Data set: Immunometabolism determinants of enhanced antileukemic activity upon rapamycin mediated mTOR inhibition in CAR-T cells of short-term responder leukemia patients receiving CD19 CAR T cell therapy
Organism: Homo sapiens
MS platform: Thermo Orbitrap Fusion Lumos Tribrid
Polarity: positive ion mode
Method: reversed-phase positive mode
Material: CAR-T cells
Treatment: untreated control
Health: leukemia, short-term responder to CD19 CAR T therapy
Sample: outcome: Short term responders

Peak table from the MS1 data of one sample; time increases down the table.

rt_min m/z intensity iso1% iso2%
13.87 422.2752 3.2e5 - -
13.87 449.2525 2.9e5 - -
13.88 297.0827 1.7e6 - -
13.88 732.5471 1.3e6 43 -
13.88 191.1067 5.1e5 - -
13.88 444.3323 3.6e5 - -
13.89 299.0621 5.1e5 - -
13.89 400.3786 4.4e5 - -
13.89 555.3144 3.6e5 - -
13.89 474.2701 3.1e5 - -
13.89 483.2201 3.0e5 - -
13.90 494.2067 1.2e6 - -
13.90 224.0633 4.1e5 - -
13.90 249.1849 3.4e5 - -
13.91 587.3039 4.1e5 - -
13.91 435.2735 3.8e5 - -
13.91 507.3298 3.3e5 - -
13.92 479.2628 3.6e5 - -
13.92 463.2683 3.5e5 - -
13.93 241.1780 6.2e5 - -
13.93 383.2790 4.1e5 - -
13.93 597.3250 4.0e5 - -
13.93 307.2267 3.3e5 - -
13.94 236.2222 2.0e6 - -
13.94 100.0136 3.6e5 - -
13.94 444.2284 3.1e5 - -
13.94 506.2961 3.1e5 - -
13.95 137.0597 3.3e5 - -
13.96 405.2627 3.5e5 - -
13.96 376.1965 3.1e5 - -
13.96 463.3054 3.1e5 - -
13.96 475.2519 3.1e5 - -
13.97 325.2011 1.6e6 19 -
13.97 369.1831 1.1e6 - -
13.97 349.2356 7.6e5 - -
13.97 489.2304 4.8e5 - -
13.97 416.2645 4.3e5 - -
13.97 399.2376 4.2e5 - -
13.97 365.1572 3.8e5 - -
13.97 400.3058 3.8e5 - -
13.97 237.1115 3.8e5 - -
13.97 464.2855 3.7e5 - -
13.97 421.2586 3.7e5 - -
13.97 369.1521 3.4e5 - -
13.97 395.2785 3.3e5 - -
13.97 379.1731 3.2e5 - -
13.97 374.2899 3.0e5 - -
13.98 372.3108 4.1e5 - -
13.98 293.1367 4.0e5 - -
13.98 379.2108 3.9e5 - -
13.98 415.2324 3.2e5 - -
13.98 395.1679 3.2e5 - -
13.98 523.3255 3.0e5 - -
13.98 203.1431 3.0e5 - -
13.99 690.3626 4.3e5 - -
13.99 321.1686 3.4e5 - -
14.00 327.2532 8.3e5 - -
14.00 411.2741 5.3e5 - -
14.00 371.1011 3.5e5 - -
14.00 553.2993 3.4e5 - -
14.01 385.2738 6.7e5 - -
14.01 548.2749 5.3e5 - -
14.01 309.2427 4.9e5 - -
14.01 507.2945 3.4e5 - -
14.01 107.0855 3.1e5 - -
14.01 313.2011 3.1e5 - -
14.02 458.4206 9.5e5 45 -
14.02 363.2514 3.9e5 - -
14.02 256.1544 3.1e5 - -
14.02 407.2048 3.1e5 - -
14.02 302.1602 3.0e5 - -
14.02 485.3103 2.9e5 - -
14.02 226.1803 2.9e5 - -
14.03 255.2319 8.2e5 - -
14.03 730.5356 5.3e5 - -
14.03 534.3276 4.0e5 - -
14.03 613.3193 3.8e5 - -
14.03 237.2215 3.8e5 - -
14.03 462.3064 3.4e5 - -
14.03 374.2536 3.2e5 - -
14.03 211.0965 3.1e5 - -
14.04 351.2528 5.0e5 - -
14.04 184.1122 3.9e5 - -
14.04 343.2112 3.1e5 - -
14.05 327.0782 1.2e6 - -
14.06 509.3096 3.6e5 - -
14.06 319.2633 3.5e5 - -
14.06 285.2061 3.5e5 - -
14.06 439.1941 3.4e5 - -
14.06 393.1888 3.4e5 - -
14.06 122.0991 3.3e5 - -
14.06 591.2988 3.2e5 - -
14.06 307.2264 2.9e5 - -
14.07 524.2747 9.1e5 - -
14.07 330.2640 3.7e5 - -
14.07 243.1228 3.6e5 - -
14.07 165.1274 3.3e5 - -
14.07 315.1801 3.2e5 - -
14.08 361.2737 2.1e6 31 -
14.08 428.3371 3.4e5 - -
14.08 527.2469 3.4e5 - -
14.09 451.2686 4.0e5 - -
14.09 279.1209 3.3e5 - -
14.09 421.2594 3.2e5 - -
14.09 290.1964 3.1e5 - -
14.09 422.2749 3.1e5 - -
14.10 100.0126 4.5e5 - -
14.10 239.2007 3.4e5 - -
14.10 233.1538 3.0e5 - -
14.10 475.2148 3.0e5 - -
14.11 790.5886 9.2e5 56 -
14.11 321.2423 4.4e5 - -
14.11 291.1953 4.3e5 - -
14.11 459.2576 4.2e5 - -
14.11 328.2483 4.2e5 - -
14.11 277.1797 4.1e5 - -
14.11 237.1112 3.3e5 - -
14.11 137.0597 3.1e5 - -
14.11 464.2857 3.0e5 - -
14.12 279.2319 2.2e6 20 -
14.12 342.3002 6.8e5 - -
14.12 314.2693 5.5e5 - -
14.12 418.2800 4.0e5 - -
14.12 379.2467 4.0e5 - -
14.12 330.2276 3.7e5 - -
14.12 229.1436 3.6e5 - -
14.12 203.1429 3.2e5 - -
14.12 355.2477 3.0e5 - -
14.12 325.2376 3.0e5 - -
14.13 319.2253 6.7e5 - -
14.13 453.2476 5.7e5 - -
14.13 391.2471 3.7e5 - -
14.13 788.6721 3.6e5 - -
14.14 200.2009 2.0e6 18 -
14.14 393.2632 5.3e5 - -
14.14 388.3060 3.7e5 - -
14.14 145.1012 3.4e5 - -
14.14 474.3065 3.1e5 - -
14.15 692.3414 4.6e5 - -
14.15 366.3002 4.0e5 - -
14.15 321.1684 3.5e5 - -
14.15 403.2323 3.4e5 - -
14.15 199.0965 3.3e5 - -
14.15 464.2489 2.9e5 - -
14.16 122.0997 4.5e5 - -
14.16 195.1743 3.8e5 - -
14.16 370.2952 3.7e5 - -
14.16 320.1706 3.2e5 - -
14.16 391.2840 3.0e5 - -
14.16 407.2043 3.0e5 - -
14.17 269.2112 1.0e6 - -
14.17 251.2007 7.4e5 - -
14.17 286.2379 6.4e5 - -
14.17 703.5080 6.3e5 - -
14.17 409.2949 3.9e5 - -
14.18 185.1173 3.0e5 - -
14.19 703.5693 4.0e5 - -
14.19 138.0994 3.1e5 - -
14.19 286.1651 3.1e5 - -
14.20 271.2269 2.0e6 20 -
14.20 253.2163 6.6e5 - -
14.20 407.2785 4.1e5 - -
14.20 512.3066 3.2e5 - -
14.20 341.2685 3.0e5 - -
14.21 267.1721 1.4e6 - -
14.21 242.2017 1.1e6 - -
14.21 387.2895 6.5e5 - -
14.21 281.2111 3.8e5 - -
14.21 293.1368 3.7e5 - -
14.21 480.2807 3.5e5 - -
14.21 395.3156 3.4e5 - -
14.21 509.3099 3.1e5 - -
14.21 444.2282 3.0e5 - -
14.22 111.5218 8.2e5 - -
14.22 424.2546 3.7e5 - -
14.23 249.1849 7.5e5 - -
14.23 367.2474 4.3e5 - -
14.23 111.0440 3.6e5 - -
14.23 323.2216 3.6e5 - -
14.23 222.1491 3.0e5 - -
14.24 204.1383 1.2e6 - -
14.24 107.0855 3.0e5 - -
14.24 344.2431 3.0e5 - -
14.25 525.1802 1.6e6 - -
14.25 681.4940 7.4e5 91 -
14.25 156.9906 6.5e5 - -
14.25 241.2164 5.1e5 - -
14.25 542.2067 4.4e5 - -
14.25 101.5087 3.7e5 - -
14.25 409.1839 3.1e5 - -
14.26 447.0996 5.2e5 - -
14.26 179.1431 3.9e5 - -
14.26 299.0621 3.7e5 - -
14.26 305.2478 3.7e5 - -
14.26 343.2113 3.6e5 - -
14.26 591.2986 3.2e5 - -
14.27 477.2305 4.8e5 - -
14.28 554.2876 8.5e5 - -
14.28 659.9834 7.3e5 - -
14.28 379.2834 5.2e5 - -
